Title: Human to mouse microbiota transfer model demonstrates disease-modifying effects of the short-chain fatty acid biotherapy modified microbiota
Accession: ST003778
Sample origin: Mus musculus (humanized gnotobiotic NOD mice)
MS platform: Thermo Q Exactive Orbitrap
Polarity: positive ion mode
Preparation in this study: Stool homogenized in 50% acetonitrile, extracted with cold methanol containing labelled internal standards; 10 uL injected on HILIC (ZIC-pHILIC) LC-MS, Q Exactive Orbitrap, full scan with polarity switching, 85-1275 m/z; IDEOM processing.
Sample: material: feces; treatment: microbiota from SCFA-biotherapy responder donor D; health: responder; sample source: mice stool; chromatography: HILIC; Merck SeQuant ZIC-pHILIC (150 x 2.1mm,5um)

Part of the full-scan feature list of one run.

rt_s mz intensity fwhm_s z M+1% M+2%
548 261.1446 1.4e6 64 - - -
549 263.1237 5.4e6 24 - - -
549 234.1340 5.0e6 21 - - -
549 274.1290 4.8e6 77 - - -
549 246.0869 4.2e6 19 - - -
549 255.1452 1.7e6 43 - - -
549 208.0833 1.4e6 21 - - -
549 385.1763 1.3e6 21 - - -
549 282.1547 1.1e6 17 - - -
549 159.0768 3.2e6 16 - - -
549 296.1618 2.4e6 19 - - -
549 354.2025 2.0e6 26 - - -
549 185.0814 1.4e6 37 - - -
549 388.2191 1.1e6 33 - - -
549 304.1002 1.1e6 15 - - -
550 349.1607 3.1e6 39 - - -
550 168.1024 1.2e6 15 - - -
550 278.1144 1.2e6 19 - - -
550 188.1287 1.2e6 74 - - -
550 129.0661 1.1e6 15 - - -
551 176.1286 3.8e6 36 - - -
551 285.1076 2.1e6 16 - - -
551 220.1085 1.8e6 21 - - -
551 266.1386 1.4e6 18 - - -
551 322.1132 1.3e6 47 - - -
551 364.1516 1.2e6 10 - - -
551 191.0821 1.1e6 22 - - -
552 164.0922 5.3e6 22 - - -
552 216.1234 3.3e6 52 - - -
552 216.0697 2.4e6 13 - - -
552 232.0876 1.7e6 17 - - -
552 433.1126 1.6e6 15 - - -
552 293.1863 1.2e6 7 - - -
552 165.0550 1.1e6 11 - - -
553 308.1353 2.8e6 25 - - -
553 360.1650 2.0e6 85 - - -
553 410.1559 1.5e6 11 - - -
553 587.0712 1.1e6 11 - - -
553 399.1770 1.1e6 5 - - -
554 150.1128 4.1e6 15 - - -
554 286.1068 1.4e6 19 - - -
554 142.0502 1.3e6 22 - - -
555 349.1397 2.0e6 35 - - -
555 467.2514 1.2e6 48 - - -
556 218.1391 4.7e6 15 - - -
556 146.0603 4.1e6 15 - - -
556 173.0813 3.1e6 21 - - -
556 338.1716 2.2e6 17 - - -
556 556.1665 1.6e6 20 - - -
556 176.0711 1.4e6 16 - - -
556 271.1517 1.3e6 8 - - -
556 137.0561 1.3e6 10 - - -
557 208.1184 5.6e6 18 - - -
557 99.0441 3.8e6 18 - - -
557 137.0339 1.8e6 9 - - -
557 470.2166 1.2e6 49 - - -
557 371.1450 1.2e6 18 - - -
557 568.8013 1.1e6 15 - - -
558 269.1497 2.9e6 28 - - -
558 527.1621 2.1e6 11 - - -
558 179.0820 1.8e6 26 - - -
558 241.1013 1.7e6 21 - - -
558 483.1704 1.5e6 14 - - -
558 255.0977 1.4e6 50 - - -
558 119.0354 1.2e6 13 - - -
558 364.1869 1.1e6 14 - - -
559 293.1114 2.0e6 30 - - -
559 492.1844 1.7e6 8 1 49 -
559 334.1288 1.5e6 23 - - -
559 406.2086 1.3e6 19 - - -
559 456.1202 1.3e6 11 - - -
559 359.1809 1.2e6 32 - - -
559 257.1501 2.5e6 17 - - -
559 489.1713 1.9e6 10 - - -
559 218.0928 1.7e6 20 - - -
560 276.1588 2.1e6 14 - - -
560 374.2370 1.5e6 33 - - -
560 463.1804 1.2e6 21 - - -
560 618.1936 1.1e6 13 - - -
561 172.1084 4.6e6 17 - - -
561 505.1795 3.7e6 11 1 35 -
561 138.0432 3.7e6 15 - - -
561 219.0979 2.9e6 58 - - -
561 322.1437 1.7e6 16 - - -
561 215.0818 1.1e6 11 - - -
562 455.1167 4.3e6 23 - - -
562 208.0640 3.2e6 39 - - -
562 126.0221 2.1e6 18 - - -
562 217.1080 2.0e6 29 - - -
562 329.1831 1.5e6 29 - - -
562 247.1290 1.4e6 75 - - -
562 291.1078 1.4e6 21 - - -
563 523.2271 3.1e6 16 - - -
563 409.1722 2.9e6 15 - - -
563 252.1088 1.7e6 27 - - -
563 433.1346 1.5e6 11 - - -
563 250.0715 1.4e6 111 - - -
563 115.0867 1.3e6 8 - - -
563 306.1315 1.2e6 18 - - -
564 175.1082 2.1e6 30 - - -
564 169.0692 1.4e6 30 - - -
564 282.1199 1.2e6 35 - - -
564 263.1025 1.2e6 65 - - -
565 158.0816 5.8e6 49 - - -
565 168.0329 2.8e6 16 - - -
565 113.0347 2.7e6 14 - - -
565 198.1131 2.0e6 16 - - -
565 209.1180 1.6e6 22 - - -
565 369.1405 1.4e6 56 - - -
565 188.0381 1.1e6 13 - - -
565 415.1817 1.1e6 5 - - -
566 262.1655 5.8e6 16 1 16 -
566 326.1222 3.9e6 49 - - -
566 617.1905 2.5e6 73 - - -
566 316.1384 2.0e6 47 - - -
566 271.1517 1.6e6 6 - - -
566 215.0670 1.6e6 22 - - -
566 524.2309 1.3e6 15 - - -
567 111.0441 3.1e6 24 - - -
567 110.0602 2.2e6 15 - - -
567 313.1526 1.4e6 9 - - -
567 233.0924 1.3e6 48 - - -
567 303.1349 1.3e6 20 - - -
567 386.1436 1.2e6 22 - - -
567 118.0864 1.2e6 21 - - -
568 355.1862 5.6e6 18 1 26 -
568 314.1217 3.5e6 44 - - -
568 187.1083 2.7e6 60 - - -
568 209.0539 1.4e6 14 - - -
568 367.1494 1.4e6 22 - - -
568 247.0815 1.3e6 33 - - -
569 274.1489 4.2e6 20 - - -
569 225.1236 3.6e6 16 - - -
569 339.1542 3.5e6 66 - - -
569 227.1281 2.2e6 18 - - -
569 345.1660 1.9e6 65 - - -
569 229.1857 1.8e6 15 - - -
569 183.0851 1.4e6 23 - - -
569 309.0963 1.2e6 6 - - -
569 295.1277 5.5e6 46 - - -
569 224.1034 3.3e6 20 - - -
569 334.0923 2.7e6 18 - - -
569 267.1211 2.3e6 16 - - -
569 376.1720 2.1e6 29 - - -
569 383.1452 1.4e6 30 - - -
569 356.1455 1.3e6 9 - - -
570 152.0709 5.2e6 15 - - -
570 330.1178 1.4e6 82 - - -
570 196.0834 1.1e6 15 - - -
570 245.1388 1.1e6 10 - - -
571 347.1579 3.1e6 43 - - -
571 186.1130 1.9e6 25 - - -
571 518.2092 1.8e6 23 - - -
571 457.3028 1.6e6 9 - - -
571 268.0808 1.5e6 31 - - -
571 155.0932 1.4e6 15 - - -
571 372.1776 1.2e6 7 - - -
571 178.1079 1.2e6 35 - - -
571 481.3027 1.2e6 21 - - -
572 387.1759 3.5e6 27 - - -
572 201.1239 1.4e6 21 - - -
572 291.0851 1.2e6 13 - - -
573 229.1739 2.7e6 9 - - -
573 336.1563 1.9e6 15 - - -
573 324.1447 1.2e6 8 - - -
573 219.0873 1.1e6 59 - - -
574 296.1350 5.2e6 23 - - -
574 164.0380 2.5e6 20 - - -
574 277.0856 2.3e6 20 - - -
574 244.0816 2.1e6 23 - - -
574 385.1725 1.8e6 32 - - -
574 189.0875 1.6e6 19 - - -
574 621.1433 1.2e6 20 - - -
574 381.1765 1.2e6 15 - - -
574 347.1934 1.1e6 4 - - -
575 309.1445 4.2e6 19 1 34 -
575 329.1661 1.6e6 13 - - -
575 198.0438 1.2e6 11 - - -
576 292.1403 4.0e6 66 - - -
576 379.1708 1.8e6 28 - - -
576 346.1489 1.4e6 16 - - -
576 172.0608 1.3e6 24 - - -
576 410.1559 1.3e6 7 - - -
576 424.1720 1.2e6 11 - - -
576 215.0937 1.2e6 6 - - -
576 371.1455 1.2e6 12 - - -
577 390.1879 3.2e6 21 - - -
577 436.1832 2.9e6 16 - - -
577 231.1141 2.3e6 20 - - -
577 167.0761 2.2e6 15 - - -
577 394.1615 2.0e6 16 - - -
577 351.1551 1.6e6 15 - - -
577 412.1700 1.4e6 13 - - -
577 178.0713 1.3e6 42 - - -
577 338.1225 1.1e6 6 - - -
577 192.1235 1.1e6 19 - - -
577 234.0435 1.1e6 55 - - -
578 333.1159 3.8e6 24 - - -
578 308.1148 2.7e6 18 - - -
578 374.2044 2.6e6 25 - - -
578 170.0927 2.1e6 12 - - -
578 235.1081 1.8e6 32 - - -
578 388.2197 1.8e6 23 - - -
578 320.1610 1.6e6 25 - - -
578 276.1341 1.3e6 14 - - -
578 288.1242 1.2e6 29 - - -
578 117.0660 1.2e6 15 - - -
578 367.1495 1.2e6 9 - - -
578 278.1501 1.1e6 5 - - -
579 212.1040 3.9e6 19 - - -
579 231.1344 2.5e6 32 - - -
579 201.1068 1.4e6 20 - - -
579 350.1444 1.3e6 11 - - -
579 181.0976 1.1e6 16 - - -
579 214.1191 2.8e6 40 - - -
579 249.0855 2.3e6 43 - - -
579 278.0641 1.9e6 19 - - -
579 286.0926 1.8e6 24 - - -
579 120.0657 1.7e6 24 - - -
579 330.2140 1.6e6 20 - - -
579 142.0636 1.4e6 20 - - -
579 397.1611 1.3e6 27 - - -
579 355.1642 1.2e6 8 - - -
580 205.1188 3.2e6 33 - - -
580 100.0394 2.4e6 10 - - -
580 166.0504 1.9e6 14 - - -
580 341.1335 1.5e6 23 - - -
580 129.0661 1.3e6 15 - - -
580 302.0674 1.1e6 15 - - -
581 270.1332 4.0e6 71 - - -
581 238.0711 2.9e6 17 - - -
581 370.1633 2.3e6 20 - - -
581 177.0665 2.3e6 15 - - -
581 317.1345 1.5e6 31 - - -
581 250.0936 1.4e6 30 - - -
581 241.0817 1.3e6 35 - - -
581 453.1973 1.3e6 23 - - -
581 387.2722 1.2e6 21 - - -
581 328.1392 1.1e6 43 - - -
582 294.1812 2.3e6 21 - - -
582 250.1076 1.1e6 17 - - -
583 377.1349 1.4e6 31 - - -
583 359.1583 1.4e6 43 - - -
584 212.1397 1.6e6 15 - - -
584 264.1449 1.3e6 37 - - -
585 210.1131 3.6e6 28 - - -
585 288.1440 1.1e6 21 - - -
586 238.0827 4.1e6 23 - - -
586 586.1771 3.3e6 37 - - -
586 138.0552 3.3e6 14 - - -
586 338.1461 2.3e6 25 - - -
586 384.1789 1.3e6 20 - - -
587 203.1032 2.9e6 17 - - -
587 266.1139 1.6e6 24 - - -
588 344.1828 3.4e6 27 - - -
588 171.1132 2.6e6 51 - - -
588 168.0771 1.8e6 14 - - -
588 293.1237 1.7e6 15 - - -
588 264.0733 1.5e6 19 - - -
588 525.2677 1.3e6 21 - - -
588 154.0868 5.3e6 15 - - -
588 246.0981 3.4e6 114 - - -
588 259.0799 2.6e6 24 - - -
588 299.1604 2.5e6 21 - - -
588 134.0814 2.1e6 19 - - -
588 653.3262 1.7e6 15 - - -
588 410.1579 1.6e6 17 - - -
588 329.1466 1.4e6 67 - - -
588 302.1556 1.2e6 16 - - -
588 378.1748 1.1e6 9 - - -
589 260.0668 4.3e6 16 - - -
589 325.1760 2.4e6 23 - - -
589 421.1608 2.1e6 13 - - -
589 191.1112 1.8e6 39 - - -
589 414.1395 1.2e6 35 - - -
590 253.1184 4.1e6 38 - - -
590 237.1600 2.9e6 24 - - -
590 250.1292 2.4e6 65 - - -
590 217.0716 1.7e6 31 - - -
590 166.1005 1.7e6 5 - - -
590 373.1606 1.1e6 10 - - -
591 254.1240 3.0e6 29 - - -
591 149.0601 2.3e6 15 - - -
591 209.0927 2.2e6 19 - - -
591 314.1731 2.2e6 11 - - -
591 280.1293 1.2e6 9 - - -
592 113.0347 2.7e6 15 - - -
592 245.0771 2.3e6 15 - - -
592 202.0716 2.0e6 38 - - -
592 243.0974 1.6e6 30 - - -
592 196.1083 1.2e6 19 - - -
592 153.0662 1.2e6 32 - - -
592 222.1131 1.2e6 23 - - -
593 164.0746 3.2e6 15 - - -
593 131.0494 2.6e6 14 - - -
593 383.1815 1.6e6 8 - - -
593 332.1709 1.2e6 13 - - -
593 107.0493 1.2e6 13 - - -
594 277.1170 3.7e6 21 - - -
594 161.0924 2.4e6 16 - - -
595 286.1280 4.9e6 22 - - -
595 305.1712 2.6e6 20 - - -
595 444.1863 1.3e6 11 - - -
595 344.1328 1.1e6 20 - - -
596 166.1097 2.3e6 7 - - -
596 625.8236 1.4e6 20 - - -
596 402.1758 1.3e6 13 - - -
596 302.1367 1.2e6 31 - - -
597 167.0377 4.7e6 35 - - -
597 118.0653 2.2e6 15 - - -
597 371.1455 1.3e6 15 - - -
597 291.1194 1.3e6 38 - - -
598 309.1812 2.6e6 16 - - -
598 209.1286 1.6e6 15 - - -
598 166.0673 1.5e6 11 - - -
598 476.2126 1.3e6 20 - - -
598 150.0765 1.2e6 15 - - -
598 270.1095 4.2e6 20 - - -
598 349.1403 1.4e6 15 - - -
598 380.1348 1.2e6 13 - - -
599 126.0663 3.7e6 14 - - -
599 129.1049 2.8e6 15 - - -
599 103.0542 2.6e6 15 - - -
599 451.1662 1.5e6 18 - - -
599 214.0915 1.4e6 55 - - -
599 237.0976 1.1e6 27 - - -
600 358.1621 3.0e6 53 - - -
600 389.2399 2.4e6 27 - - -
600 426.2244 2.1e6 22 - - -
600 208.0833 1.6e6 12 - - -
600 257.1505 1.6e6 25 - - -
600 554.2031 1.3e6 16 - - -
600 363.1543 1.1e6 37 - - -
601 190.0981 5.4e6 14 - - -
601 167.0825 3.1e6 15 - - -
601 455.1174 2.6e6 19 - - -
601 175.1233 2.5e6 14 - - -
601 389.1233 2.3e6 14 - - -
601 193.0977 2.3e6 18 - - -
601 359.1591 1.2e6 8 - - -
602 206.0663 4.4e6 15 - - -
602 199.1082 3.6e6 19 - - -
602 282.1337 2.6e6 20 - - -
602 407.1536 2.4e6 17 - - -
602 229.1444 1.9e6 9 - - -
602 331.1499 1.7e6 44 - - -
602 532.1450 1.2e6 14 - - -
602 344.1469 1.2e6 5 - - -
602 261.1448 1.1e6 11 - - -
602 341.1483 1.1e6 19 - - -
603 411.1053 1.4e6 14 - - -
603 378.1186 1.4e6 29 - - -
603 247.1544 1.3e6 13 - - -
604 127.0392 1.9e6 18 - - -
604 341.1334 1.6e6 15 - - -
604 352.1515 1.4e6 54 - - -
604 266.1250 1.3e6 16 - - -
604 279.0966 1.3e6 21 - - -
604 148.1124 1.1e6 13 - - -
605 183.0770 3.1e6 14 - - -
605 303.1554 3.0e6 71 - - -
605 329.1340 2.2e6 24 - - -
605 172.1085 1.9e6 16 - - -
605 359.2656 1.7e6 15 - - -
605 241.0708 1.5e6 18 - - -
605 211.1335 1.5e6 14 - - -
606 209.0120 5.2e6 16 - - -
606 302.1239 2.8e6 13 - - -
606 267.0970 1.4e6 48 - - -
607 294.1193 2.6e6 31 - - -
607 204.0552 1.6e6 11 - - -
607 326.1235 1.1e6 13 - - -
608 184.0973 5.5e6 17 - - -
608 186.1130 3.6e6 15 - - -
608 200.1287 2.3e6 15 - - -
608 230.9939 1.7e6 15 - - -
608 381.1661 1.6e6 48 - - -
608 195.0882 3.8e6 15 - - -
608 249.1082 2.6e6 43 - - -
608 306.1330 1.4e6 11 - - -
608 556.1672 1.2e6 24 - - -
609 497.1346 4.2e6 18 1 24 -
609 541.3396 2.7e6 54 1 40 -
609 112.0641 1.5e6 13 - - -
609 401.2027 1.4e6 18 - - -
609 129.0548 1.3e6 37 - - -
609 201.1239 1.2e6 25 - - -
611 337.1392 3.2e6 25 - - -
611 138.0432 2.7e6 14 - - -
611 204.0507 2.0e6 8 - - -
611 255.1083 1.4e6 25 - - -
611 356.0751 1.3e6 12 - - -
611 306.1554 1.3e6 31 - - -
612 114.0664 5.8e6 15 - - -
612 362.1072 4.0e6 15 - - -
612 112.0427 2.2e6 11 - - -
612 226.1186 1.8e6 16 - - -
612 137.0351 1.4e6 8 - - -
612 543.2250 1.1e6 7 - - -
613 112.0582 1.8e6 9 - - -
